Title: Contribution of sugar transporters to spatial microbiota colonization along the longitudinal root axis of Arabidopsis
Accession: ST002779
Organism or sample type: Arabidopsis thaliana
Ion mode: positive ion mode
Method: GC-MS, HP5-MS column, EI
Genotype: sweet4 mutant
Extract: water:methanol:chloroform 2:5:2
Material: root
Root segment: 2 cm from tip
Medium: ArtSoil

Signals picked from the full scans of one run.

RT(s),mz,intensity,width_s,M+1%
772,91.0,3.6e3,2,-
772,231.1,3.6e3,2,-
772,87.0,3.4e3,2,-
772,244.1,2.8e3,2,-
772,167.0,1.9e3,4,-
772,112.0,1.9e3,2,-
772,258.1,5.9e3,2,-
772,146.1,5.0e3,4,-
772,290.1,2.3e3,2,-
772,259.0,1.9e3,2,-
772,245.1,2.7e3,2,-
772,320.1,1.9e3,1,27
772,220.1,4.5e3,2,-
773,255.0,1.9e3,2,-
774,166.0,3.7e3,2,-
774,224.0,2.5e3,2,-
774,181.0,2.3e3,2,-
774,199.1,9.9e3,2,21
775,165.0,3.4e3,2,-
775,110.0,2.6e3,3,-
775,221.1,8.4e3,2,22
775,203.1,2.2e3,2,-
775,129.0,8.8e3,2,-
775,261.1,3.1e3,2,-
775,306.1,2.8e3,2,-
775,205.1,2.4e3,2,-
775,171.0,3.1e3,2,-
775,89.0,2.9e3,5,-
775,288.1,2.7e3,2,-
775,273.1,2.1e3,2,-
775,275.1,1.4e4,2,27
775,244.1,3.1e3,2,-
775,272.1,3.0e3,2,-
777,200.0,2.7e3,2,-
777,82.0,3.1e3,2,-
778,231.1,5.3e3,2,-
778,83.1,4.8e3,2,-
778,109.1,2.6e3,2,-
778,81.0,2.4e3,2,-
778,161.1,6.2e3,2,-
778,123.1,5.1e3,2,-
778,274.1,3.5e3,2,-
778,180.1,3.1e3,2,21
778,105.0,3.0e3,3,-
778,111.1,2.8e3,2,-
778,234.0,2.5e3,2,-
778,163.0,2.4e3,2,-
778,151.1,2.4e3,2,-
778,292.1,2.3e3,2,-
778,102.0,2.2e3,3,-
778,333.1,1.9e3,2,-
778,277.1,1.8e4,2,29
778,189.0,1.5e4,2,22
778,321.1,1.2e4,2,34
778,137.1,3.8e3,2,-
778,179.1,3.6e3,2,-
778,96.0,3.1e3,2,-
778,95.0,2.9e3,2,-
778,394.2,2.8e3,2,40
778,466.2,2.8e3,2,43
778,306.1,2.7e3,2,-
778,143.0,2.6e3,3,-
778,348.1,2.3e3,2,-
778,125.1,2.3e3,2,-
778,138.1,2.0e3,2,-
778,162.0,1.9e3,2,-
778,84.1,6.6e3,2,-
778,305.1,4.8e3,2,-
778,293.1,3.5e3,2,30
778,204.0,3.1e3,3,-
778,233.1,3.0e3,2,-
778,230.0,2.7e3,2,-
779,232.1,3.6e3,3,-
779,245.1,3.6e3,2,-
779,255.0,3.9e3,2,-
779,345.1,4.9e3,2,34
780,319.1,3.8e3,3,-
780,307.1,3.6e3,2,-
781,113.1,1.4e4,2,-
781,114.1,1.2e4,2,-
781,84.1,4.3e3,2,-
781,267.0,3.7e3,1,23
781,98.0,3.7e3,2,-
781,70.0,3.1e3,5,-
781,86.0,5.9e3,2,-
781,139.0,2.6e3,2,-
781,224.0,2.5e3,2,-
781,112.0,2.2e3,2,-
781,236.0,1.9e3,2,24
782,272.1,3.5e3,2,-
782,191.1,1.3e4,2,19
782,189.0,9.6e3,2,-
782,143.0,4.2e3,2,-
782,161.0,3.2e3,1,-
782,171.0,2.8e3,2,-
782,81.0,2.1e3,2,-
782,333.2,1.5e4,1,36
782,129.0,1.1e4,2,-
782,243.1,5.1e3,2,-
782,142.0,2.7e3,2,-
782,244.0,2.3e3,3,-
782,317.0,1.9e3,2,31
783,260.1,5.1e3,2,26
784,242.1,7.0e3,2,-
784,207.0,5.2e3,3,23
784,281.0,2.7e3,2,-
785,221.0,8.0e3,2,-
785,295.1,2.9e3,2,31
785,222.0,2.3e3,2,-
785,202.0,1.9e3,2,-
785,319.1,6.7e3,2,34
785,304.1,3.1e3,2,-
785,305.1,2.1e3,2,-
785,230.1,1.9e3,2,-
785,190.0,2.8e3,2,-
786,173.1,5.7e3,2,-
786,157.0,3.0e3,5,-
788,197.1,7.0e3,3,21
791,416.1,2.4e3,2,40
793,299.0,4.2e3,2,23
795,116.0,1.3e4,2,-
795,247.1,2.7e3,2,-
795,273.1,2.0e3,2,-
795,111.0,1.8e3,3,-
795,132.0,1.6e4,2,-
795,115.0,1.5e4,2,-
795,158.1,1.5e4,2,-
795,305.1,1.4e4,2,-
795,134.0,1.1e4,2,-
795,246.1,8.0e3,2,-
795,102.0,7.7e3,2,-
795,151.1,4.7e3,2,-
795,71.1,3.7e3,2,-
795,98.0,3.2e3,2,-
795,83.0,3.2e3,2,-
795,70.0,3.0e3,2,-
795,258.1,2.3e3,2,-
795,169.0,2.0e3,4,-
795,183.0,1.9e3,2,-
795,72.1,1.8e4,2,-
795,434.2,1.8e4,1,41
795,172.1,1.6e4,2,-
795,214.1,1.6e4,2,-
795,221.1,1.5e4,2,23
795,245.1,1.5e4,2,-
795,291.1,1.4e4,2,-
795,255.1,1.4e4,2,-
795,260.1,1.4e4,2,26
795,330.1,1.3e4,1,-
795,114.1,1.3e4,2,-
795,244.1,1.2e4,2,-
795,112.0,1.2e4,2,-
795,154.1,1.2e4,2,-
795,306.1,1.1e4,2,-
795,288.1,1.1e4,2,29
795,212.1,1.1e4,1,-
795,302.1,9.5e3,2,-
795,422.2,9.0e3,2,39
795,347.2,8.9e3,2,27
795,215.1,8.7e3,2,-
795,140.1,8.5e3,2,-
795,174.1,8.3e3,3,-
795,231.1,8.1e3,2,-
795,331.1,7.8e3,2,-
795,201.1,7.6e3,2,-
795,175.0,7.2e3,2,-
795,84.0,6.7e3,2,-
795,145.1,6.4e3,2,-
795,213.1,6.3e3,2,-
795,257.1,6.2e3,2,-
795,173.0,5.9e3,2,-
795,144.1,5.4e3,2,-
795,135.0,5.4e3,2,17
795,256.1,5.3e3,2,-
795,160.0,5.2e3,2,-
795,303.1,5.1e3,2,-
795,292.1,4.9e3,2,-
795,153.0,4.7e3,2,-
795,276.1,3.8e3,2,-
795,239.0,3.8e3,2,-
795,177.0,3.7e3,2,-
795,170.0,3.6e3,2,-
795,85.0,3.6e3,3,-
795,232.1,3.6e3,2,-
795,141.0,3.6e3,2,-
795,99.1,3.5e3,2,-
795,240.0,3.3e3,2,-
795,61.0,3.1e3,2,-
795,315.1,2.9e3,2,-
795,271.1,2.8e3,2,-
795,185.0,2.8e3,2,-
795,343.1,2.8e3,2,-
795,293.1,2.7e3,2,-
795,242.1,2.6e3,2,-
795,366.2,2.4e3,2,35
796,101.0,1.7e4,2,-
796,278.1,9.2e3,2,-
796,187.1,7.3e3,2,-
796,143.0,6.8e3,2,-
796,89.0,6.3e3,2,-
796,142.0,5.9e3,2,-
796,159.0,5.8e3,2,-
796,161.1,5.6e3,2,-
796,279.1,5.2e3,2,29
796,163.0,4.5e3,2,-
796,86.0,4.0e3,2,-
796,248.1,3.9e3,2,28
796,87.0,3.7e3,2,-
796,395.1,3.1e3,2,-
796,272.1,2.6e3,2,-
796,241.1,2.4e3,3,-
796,88.0,2.3e3,2,-
796,176.0,2.2e3,2,-
796,93.0,1.8e3,4,-
796,171.0,1.1e4,2,-
796,81.0,2.5e3,2,-
797,82.0,2.1e3,3,-
797,349.2,1.3e4,3,29
797,259.1,5.9e3,3,-
797,262.1,3.3e3,2,-
798,257.1,4.2e3,2,-
802,271.1,2.0e3,2,-
802,146.1,3.6e3,3,-
803,295.1,2.5e3,2,28
805,334.1,2.0e3,2,-
805,205.1,1.8e4,2,19
805,319.1,3.4e3,2,-
805,217.0,1.5e4,2,24
805,394.2,5.6e3,2,43
805,333.1,4.1e3,2,-
805,189.0,3.9e3,2,-
805,305.1,2.2e3,4,-
806,116.0,1.3e4,2,-
806,161.1,5.2e3,2,19
806,88.0,2.1e3,2,-
806,145.0,1.8e3,3,-
806,292.1,2.9e3,2,-
806,98.0,2.7e3,2,-
807,304.1,3.7e3,2,-
807,243.1,3.5e3,2,-
809,231.1,1.4e4,3,-
809,97.0,3.6e3,4,-
810,261.1,2.8e3,3,-
810,186.1,1.4e4,2,-
810,187.1,5.4e3,3,-
811,278.1,2.7e3,2,-
811,265.0,2.5e3,2,-
811,305.1,1.1e4,2,-
811,277.1,7.3e3,2,-
811,306.1,7.1e3,2,-
811,421.2,4.4e3,2,40
811,379.1,4.0e3,2,38
811,332.1,1.9e3,2,-
811,279.1,1.8e3,2,28
811,393.2,1.1e4,2,-
811,322.1,7.5e3,2,26
811,511.3,7.4e3,2,48
811,266.0,2.5e3,2,-
812,445.2,1.6e4,2,36
812,328.1,5.3e3,2,-
812,225.0,3.4e3,2,-
812,193.0,3.3e3,3,-
812,342.1,2.4e3,3,-
812,370.1,1.3e4,2,38
812,387.1,8.0e3,2,38
812,256.0,7.4e3,2,-
812,341.1,6.1e3,3,-
812,241.0,5.7e3,3,-
812,373.1,5.0e3,2,33
812,314.1,4.2e3,2,-
812,285.0,3.6e3,2,-
812,389.1,3.3e3,2,41
812,313.1,2.0e3,2,-
812,195.0,1.9e3,2,-
812,283.0,1.8e3,2,-
813,82.0,3.3e3,2,-
813,98.0,8.6e3,2,-
813,214.1,7.6e3,2,-
813,70.0,7.4e3,2,-
813,85.0,6.7e3,2,-
813,329.1,5.3e3,2,-
813,87.0,4.9e3,3,-
813,184.0,4.4e3,3,-
813,175.0,3.9e3,6,-
813,105.0,3.6e3,6,-
813,260.1,2.9e3,2,-
814,172.0,1.8e4,2,-
814,173.1,1.7e4,2,-
814,144.1,1.7e4,2,-
814,112.0,1.6e4,2,-
814,221.1,1.5e4,2,24
814,84.1,1.5e4,2,-
814,291.1,1.4e4,2,-
814,211.1,1.3e4,3,-
814,102.0,1.1e4,2,-
814,202.1,1.0e4,2,-
814,174.1,1.0e4,2,-
814,86.0,9.7e3,2,-
814,167.0,8.4e3,2,-
814,200.1,8.1e3,2,-
814,213.1,8.0e3,2,-
814,141.1,7.2e3,2,-
814,135.0,7.1e3,3,-
814,118.0,6.5e3,2,-
814,190.1,6.4e3,2,-
814,153.1,6.0e3,2,-
814,162.1,5.8e3,2,-
814,160.0,5.6e3,2,-
814,99.1,5.5e3,3,-
814,90.0,5.3e3,2,-
814,212.1,4.7e3,2,-
814,239.1,4.7e3,2,-
814,346.2,4.6e3,2,-
814,89.0,4.4e3,5,-
814,304.1,4.0e3,2,-
814,240.1,3.6e3,2,-
814,176.0,3.5e3,2,-
814,151.0,3.4e3,3,-
814,276.1,3.1e3,2,-
814,330.1,3.1e3,2,-
814,88.0,2.6e3,3,-
814,226.1,2.6e3,4,-
814,242.1,2.6e3,3,-
814,124.0,2.4e3,1,-
814,182.0,2.3e3,2,-
814,96.0,2.2e3,3,-
814,343.1,2.0e3,3,-
814,113.0,1.8e4,2,-
814,134.0,1.3e4,3,-
814,220.1,1.1e4,2,-
814,61.0,1.0e4,2,10
814,143.0,9.5e3,3,-
814,183.1,9.2e3,2,-
814,317.1,6.1e3,2,-
814,119.0,5.3e3,2,-
814,331.1,5.1e3,3,-
814,163.0,5.1e3,3,-
814,71.0,4.4e3,3,-
814,255.1,4.3e3,3,-
814,186.0,4.0e3,2,-
814,271.1,3.8e3,2,-
814,161.0,3.7e3,2,-
814,168.0,3.6e3,2,-
814,187.0,3.4e3,2,-
814,201.1,3.3e3,2,-
814,185.0,3.1e3,2,-
814,91.0,2.9e3,3,-
814,166.0,2.7e3,2,-
814,110.0,2.7e3,3,-
814,170.0,2.5e3,3,-
814,177.0,2.5e3,5,-
814,94.0,2.3e3,2,-
814,68.0,2.3e3,2,-
814,181.0,2.1e3,3,-
814,165.3,1.9e3,2,-
814,345.2,7.6e3,2,-
814,215.0,4.4e3,2,-
814,81.0,2.5e3,3,-
814,111.0,2.3e3,3,-
814,191.1,1.4e4,2,23
814,169.0,5.6e3,2,-
814,318.1,3.0e3,3,-
815,305.1,1.5e4,2,34
815,253.0,3.8e3,2,-
817,308.1,2.9e3,2,-
817,189.0,9.6e3,2,-
817,421.2,1.8e3,2,40
817,333.1,1.0e4,2,32
817,205.1,9.1e3,2,-
817,277.1,6.3e3,2,-
817,278.1,2.4e3,2,-
818,307.1,1.0e4,2,-
821,317.1,5.5e3,2,31
821,251.1,4.5e3,2,-
821,201.1,4.2e3,2,-
821,140.0,2.7e3,2,-
821,152.0,2.3e3,2,-
821,221.1,7.5e3,2,23
821,104.0,2.6e3,2,-
821,310.0,2.0e3,1,-
822,247.1,6.4e3,3,24
822,220.0,2.7e3,3,-
822,257.1,7.5e3,3,-
822,188.0,6.9e3,2,-
822,258.1,2.5e3,2,-
824,174.0,2.3e3,2,-
825,276.0,5.5e3,2,-
825,103.0,1.3e4,3,-
825,189.0,6.2e3,2,-
825,277.1,5.5e3,2,-
825,204.1,5.4e3,2,-
825,331.1,2.9e3,3,-
825,278.1,2.2e3,2,-
825,307.1,8.1e3,2,28
825,205.1,7.9e3,2,-
825,305.1,7.4e3,2,34
825,333.1,5.9e3,2,38
825,206.0,2.1e3,2,-
829,94.0,3.5e3,2,-
829,121.1,1.4e4,2,11
